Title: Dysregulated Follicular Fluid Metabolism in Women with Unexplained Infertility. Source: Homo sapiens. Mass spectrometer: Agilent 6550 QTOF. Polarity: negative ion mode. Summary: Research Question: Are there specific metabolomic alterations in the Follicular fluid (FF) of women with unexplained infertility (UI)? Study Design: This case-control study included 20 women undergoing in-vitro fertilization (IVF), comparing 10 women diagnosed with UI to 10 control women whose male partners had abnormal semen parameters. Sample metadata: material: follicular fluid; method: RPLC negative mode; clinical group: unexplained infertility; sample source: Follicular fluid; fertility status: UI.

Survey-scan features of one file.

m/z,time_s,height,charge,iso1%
344.1375,322,6.2e2,-,-
317.1725,322,5.4e2,-,-
437.0110,324,1.3e3,-,-
313.0032,324,1.2e3,-,-
260.9920,324,1.1e3,-,-
489.0045,324,7.8e2,-,-
342.0075,324,7.0e2,-,-
200.9982,324,6.8e2,-,-
188.9948,324,6.8e2,-,-
175.8387,324,6.1e2,-,-
572.1521,324,5.1e2,-,-
599.2123,324,5.1e2,-,-
547.2765,324,4.9e2,-,-
390.9985,326,1.5e3,-,-
292.9876,326,1.4e3,-,-
344.9957,326,1.2e3,-,-
465.0097,326,1.1e3,-,-
353.1237,326,1.0e3,-,-
192.8918,326,1.0e3,-,-
401.1971,326,9.0e2,-,-
531.2889,326,9.0e2,-,-
493.0072,326,8.9e2,-,-
222.8455,326,6.3e2,-,-
160.9167,326,5.8e2,-,-
197.1543,326,5.5e2,-,-
569.1337,326,5.1e2,-,-
302.9900,328,1.4e3,-,-
296.9966,328,1.2e3,-,-
308.9950,328,1.1e3,-,-
392.9973,328,1.0e3,-,-
256.9846,328,9.3e2,-,-
222.8500,328,8.3e2,-,-
231.0040,328,8.2e2,-,-
158.8929,328,8.2e2,-,-
445.1226,328,7.5e2,-,-
381.1361,329,1.6e3,-,-
463.0083,329,1.3e3,-,-
141.8682,329,1.0e3,-,-
539.0130,329,8.6e2,-,-
197.0010,329,8.5e2,-,-
206.9885,329,7.1e2,-,-
465.1000,329,7.1e2,-,-
462.1762,329,6.8e2,-,-
559.0181,329,6.2e2,-,-
163.0762,329,6.2e2,-,-
448.2138,329,5.7e2,-,-
527.2129,330,3.4e3,1,34
356.9930,330,1.9e3,-,-
316.9831,330,1.5e3,-,-
132.8681,330,1.4e3,-,-
571.1468,330,1.4e3,-,-
434.9965,330,1.2e3,-,-
405.0013,330,1.2e3,-,-
419.0069,330,1.2e3,-,-
268.9846,330,1.1e3,-,-
300.9943,330,1.1e3,-,-
250.9954,330,9.4e2,-,-
272.9886,330,9.3e2,-,-
210.8970,330,8.3e2,-,-
525.0154,330,8.1e2,-,-
321.1454,330,7.9e2,-,-
380.1230,330,7.4e2,-,-
463.2271,330,5.8e2,-,-
541.2146,333,2.1e3,1,34
365.1398,333,1.4e3,-,-
396.9944,333,1.3e3,-,-
443.2084,333,1.3e3,-,-
376.9963,333,1.2e3,-,-
269.0026,333,1.0e3,-,-
497.0130,333,9.8e2,-,-
279.1589,333,9.3e2,-,-
533.0090,333,7.8e2,-,-
529.0138,333,7.7e2,-,-
359.1815,333,6.1e2,-,-
563.1961,335,1.7e3,1,37
280.9912,335,1.4e3,-,-
326.9908,335,1.1e3,-,-
230.8636,335,8.5e2,-,-
431.1695,335,8.3e2,-,-
177.0313,335,8.3e2,-,-
429.1990,335,7.2e2,-,-
238.9917,335,7.1e2,-,-
561.0256,335,6.9e2,-,-
507.1631,335,6.8e2,-,-
187.1331,335,6.6e2,-,-
232.9271,335,6.0e2,-,-
178.0611,335,5.9e2,-,-
137.8904,335,4.4e2,-,-
379.1205,337,2.1e3,-,-
298.9946,337,1.8e3,-,-
282.9864,337,1.1e3,-,-
478.0581,337,1.1e3,-,-
493.0142,337,1.1e3,-,-
513.0174,337,1.1e3,-,-
451.0378,337,8.2e2,-,-
527.0179,337,7.9e2,-,-
443.1568,337,7.3e2,-,-
118.0287,337,6.7e2,-,-
561.0123,337,6.3e2,-,-
152.9975,337,6.1e2,-,-
